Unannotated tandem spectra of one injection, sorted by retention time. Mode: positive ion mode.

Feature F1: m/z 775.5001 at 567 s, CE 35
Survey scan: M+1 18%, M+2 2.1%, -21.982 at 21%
398.243, 69; 399.246, 100; 400.249, 49

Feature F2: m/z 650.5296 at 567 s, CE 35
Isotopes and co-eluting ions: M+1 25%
64.978, 1; 70.065, 2; 71.926, 1; 88.076, 4; 106.087, 2; 112.965, 1; 144.991, 1; 225.948, 1; 256.264, 2; 274.275, 100; 275.278, 60; 304.969, 1; 398.243, 6; 579.027, 2

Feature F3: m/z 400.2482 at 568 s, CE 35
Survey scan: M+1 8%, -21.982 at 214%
399.246, 47; 400.249, 100; 400.720, 1

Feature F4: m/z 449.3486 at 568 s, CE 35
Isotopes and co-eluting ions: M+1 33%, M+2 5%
74.097, 100; 376.261, 7; 449.351, 5

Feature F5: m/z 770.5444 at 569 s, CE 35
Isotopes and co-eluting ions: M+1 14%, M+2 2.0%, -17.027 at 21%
195.003, 4; 209.129, 1; 292.203, 2; 293.187, 3; 293.207, 1; 294.191, 2; 302.187, 5; 303.191, 4; 376.261, 69; 377.264, 100; 378.267, 49; 393.288, 3; 394.291, 6; 395.234, 21; 395.294, 3; 395.736, 6; 414.208, 2; 582.863, 1

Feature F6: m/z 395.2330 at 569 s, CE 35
57.070, 10; 58.074, 3; 209.129, 3; 210.133, 3; 211.135, 1; 275.176, 3; 276.180, 3; 277.182, 2; 293.206, 3; 294.190, 3; 295.193, 3; 302.187, 6; 303.191, 8; 304.194, 4; 376.261, 3; 377.264, 77; 378.267, 100; 395.234, 47

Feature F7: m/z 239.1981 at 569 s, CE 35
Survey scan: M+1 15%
57.070, 10; 67.055, 10; 239.199, 100

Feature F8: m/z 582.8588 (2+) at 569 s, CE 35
119.683, 1; 173.549, 1; 256.264, 2; 300.290, 1; 302.188, 3; 388.342, 2; 395.235, 100; 395.736, 29; 398.242, 2; 399.247, 1; 404.240, 5; 404.742, 1; 414.208, 4; 432.220, 1; 432.370, 2; 582.862, 6; 991.870, 1; 1148.825, 1

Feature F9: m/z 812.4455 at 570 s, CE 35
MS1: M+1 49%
398.243, 100

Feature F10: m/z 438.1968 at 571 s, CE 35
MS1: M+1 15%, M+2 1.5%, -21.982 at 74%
376.261, 1; 377.265, 1; 438.199, 100

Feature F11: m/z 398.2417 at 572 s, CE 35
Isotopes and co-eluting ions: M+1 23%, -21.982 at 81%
398.243, 100

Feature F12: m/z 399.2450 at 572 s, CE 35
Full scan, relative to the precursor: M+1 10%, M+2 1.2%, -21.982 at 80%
398.243, 21; 399.246, 100

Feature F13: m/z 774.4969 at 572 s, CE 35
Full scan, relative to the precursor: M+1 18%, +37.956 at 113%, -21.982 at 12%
62.057, 7; 85.025, 7; 99.092, 6; 164.942, 8; 207.064, 8; 208.769, 8; 398.243, 100; 399.246, 73; 525.703, 7; 575.506, 13; 656.638, 7

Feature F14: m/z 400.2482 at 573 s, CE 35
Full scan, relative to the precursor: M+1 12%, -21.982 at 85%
64.986, 7; 73.931, 7; 93.896, 7; 274.963, 7; 381.048, 7; 400.249, 100

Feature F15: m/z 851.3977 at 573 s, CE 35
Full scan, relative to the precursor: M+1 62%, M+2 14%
54.033, 5; 61.036, 5; 110.061, 6; 149.971, 6; 149.982, 6; 150.001, 6; 281.900, 5; 314.382, 6; 437.195, 100; 475.357, 7; 498.139, 6; 757.307, 6

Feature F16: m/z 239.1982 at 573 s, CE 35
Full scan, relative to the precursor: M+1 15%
60.016, 6; 67.054, 9; 81.070, 9; 83.866, 7; 86.003, 7; 95.086, 10; 119.139, 6; 123.044, 22; 133.101, 10; 137.060, 12; 142.966, 6; 165.055, 16; 165.128, 14; 196.998, 6; 204.085, 6; 239.199, 100

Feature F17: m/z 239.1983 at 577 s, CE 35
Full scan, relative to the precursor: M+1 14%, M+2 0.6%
57.070, 5; 58.932, 6; 67.055, 8; 73.021, 6; 87.121, 6; 89.937, 7; 134.899, 6; 239.199, 100

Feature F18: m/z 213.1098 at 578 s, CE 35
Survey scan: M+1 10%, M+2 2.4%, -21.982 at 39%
55.054, 14; 67.054, 24; 69.070, 18; 77.913, 12; 79.055, 13; 84.960, 41; 100.911, 12; 193.142, 13; 213.110, 100

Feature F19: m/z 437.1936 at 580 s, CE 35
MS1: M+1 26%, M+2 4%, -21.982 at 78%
303.121, 1; 437.195, 100

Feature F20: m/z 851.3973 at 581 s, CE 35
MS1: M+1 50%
437.195, 100

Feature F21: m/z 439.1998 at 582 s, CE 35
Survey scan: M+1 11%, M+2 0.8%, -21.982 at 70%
73.905, 1; 93.897, 1; 94.949, 1; 124.852, 1; 143.827, 1; 149.975, 1; 149.995, 1; 150.004, 1; 190.857, 1; 299.896, 1; 439.201, 100

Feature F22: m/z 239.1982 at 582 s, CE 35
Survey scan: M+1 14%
67.055, 8; 81.070, 10; 92.911, 7; 93.070, 8; 109.101, 9; 119.086, 9; 193.159, 11; 239.199, 100

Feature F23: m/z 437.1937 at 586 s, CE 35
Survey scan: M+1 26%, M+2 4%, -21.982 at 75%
303.121, 3; 437.195, 100

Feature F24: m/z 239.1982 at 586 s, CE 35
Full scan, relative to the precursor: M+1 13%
52.018, 6; 60.919, 5; 64.934, 7; 66.010, 6; 79.021, 7; 93.070, 7; 109.101, 10; 119.086, 8; 138.032, 8; 193.159, 7; 199.020, 6; 199.186, 6; 239.199, 100

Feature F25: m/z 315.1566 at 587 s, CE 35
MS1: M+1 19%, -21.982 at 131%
57.070, 9; 58.930, 7; 58.933, 7; 86.097, 12; 128.124, 8; 315.158, 100

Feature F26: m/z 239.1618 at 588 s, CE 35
57.070, 17; 58.090, 16; 67.054, 26; 81.070, 22; 93.070, 14; 95.086, 15; 109.102, 17; 193.159, 17; 198.845, 18; 228.062, 17; 233.016, 19; 239.163, 100

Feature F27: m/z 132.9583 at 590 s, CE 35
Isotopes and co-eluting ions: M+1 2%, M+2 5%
68.983, 63; 73.065, 16; 86.993, 89; 91.078, 8; 95.890, 6; 100.077, 6; 101.009, 12; 105.004, 100; 119.019, 38

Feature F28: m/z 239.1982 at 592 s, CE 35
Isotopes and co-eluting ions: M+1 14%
51.937, 8; 57.070, 11; 81.070, 10; 93.070, 7; 95.086, 11; 107.086, 8; 141.060, 8; 166.928, 7; 193.123, 8; 218.273, 8; 221.118, 10; 239.199, 100

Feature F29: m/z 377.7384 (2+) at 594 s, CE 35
136.932, 26; 149.993, 4; 154.942, 24; 172.953, 9; 192.958, 11; 197.984, 7; 210.969, 24; 228.979, 5; 321.211, 13; 339.222, 7; 401.177, 7; 429.173, 7; 447.184, 9; 457.204, 53; 458.207, 14; 475.215, 100; 476.219, 22; 489.231, 7

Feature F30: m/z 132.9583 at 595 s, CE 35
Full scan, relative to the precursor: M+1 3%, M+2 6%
68.983, 69; 70.083, 8; 73.065, 21; 86.953, 7; 86.993, 100; 91.025, 13; 96.977, 7; 101.009, 19; 105.004, 100; 119.019, 68

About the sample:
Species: Vibrio cholerae
Acquired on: Thermo Fusion Orbitrap
Material: bacterial cells
Method: rp pos
Strain: N16961 background
This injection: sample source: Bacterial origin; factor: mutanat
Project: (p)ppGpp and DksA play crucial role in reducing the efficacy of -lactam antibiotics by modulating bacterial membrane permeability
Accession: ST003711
